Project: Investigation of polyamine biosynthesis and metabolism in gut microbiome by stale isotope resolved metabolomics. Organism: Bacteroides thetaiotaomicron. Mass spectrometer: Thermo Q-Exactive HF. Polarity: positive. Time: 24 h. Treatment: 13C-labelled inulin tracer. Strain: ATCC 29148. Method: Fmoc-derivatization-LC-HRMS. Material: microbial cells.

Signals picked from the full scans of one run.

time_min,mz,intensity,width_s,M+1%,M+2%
11.28,445.2269,9.8e5,15,-,-
11.30,346.1459,1.0e6,8,-,-
11.30,341.1325,8.2e5,9,33,-
11.33,310.1801,3.3e6,9,24,-
11.33,215.5938,1.4e6,9,-,-
11.33,204.0859,1.0e6,8,26,-
11.34,85.0766,2.1e6,2,-,-
11.34,83.0610,1.3e6,3,-,-
11.35,165.0700,2.6e6,9,18,-
11.37,98.5125,6.3e6,11,-,-
11.37,561.2388,2.0e6,8,38,-
11.37,583.2202,2.0e6,9,36,-
11.37,599.1940,7.7e5,8,-,-
11.41,149.0234,5.1e6,2,-,-
11.41,85.0766,1.8e6,2,-,-
11.41,83.0610,1.2e6,3,-,-
11.42,294.1614,1.5e6,18,42,-
11.44,556.2233,6.4e6,10,38,9
11.44,90.5264,3.0e6,7,-,-
11.44,333.2910,1.1e6,8,-,-
11.45,605.2646,1.7e6,8,40,15
11.45,313.2737,1.5e6,9,34,-
11.45,331.2842,1.5e6,9,34,-
11.45,315.2805,1.2e6,8,-,-
11.47,547.2591,5.8e6,2,39,-
11.47,338.3416,3.6e6,2,-,-
11.47,120.0810,1.8e6,7,-,-
11.47,358.3678,1.3e6,2,-,-
11.47,540.4261,1.1e6,2,-,-
11.48,361.2220,7.2e6,7,21,3
11.48,383.2041,6.1e6,7,-,-
11.48,259.1540,1.2e6,9,16,-
11.48,399.1779,1.2e6,7,17,-
11.48,378.2486,8.9e5,7,-,-
11.48,149.0141,8.5e5,9,-,-
11.48,211.0754,8.4e5,7,-,-
11.49,303.1806,6.1e6,8,16,-
11.50,130.0863,6.5e6,4,-,-
11.50,285.1700,3.2e6,7,15,-
11.50,341.2840,2.2e6,9,24,-
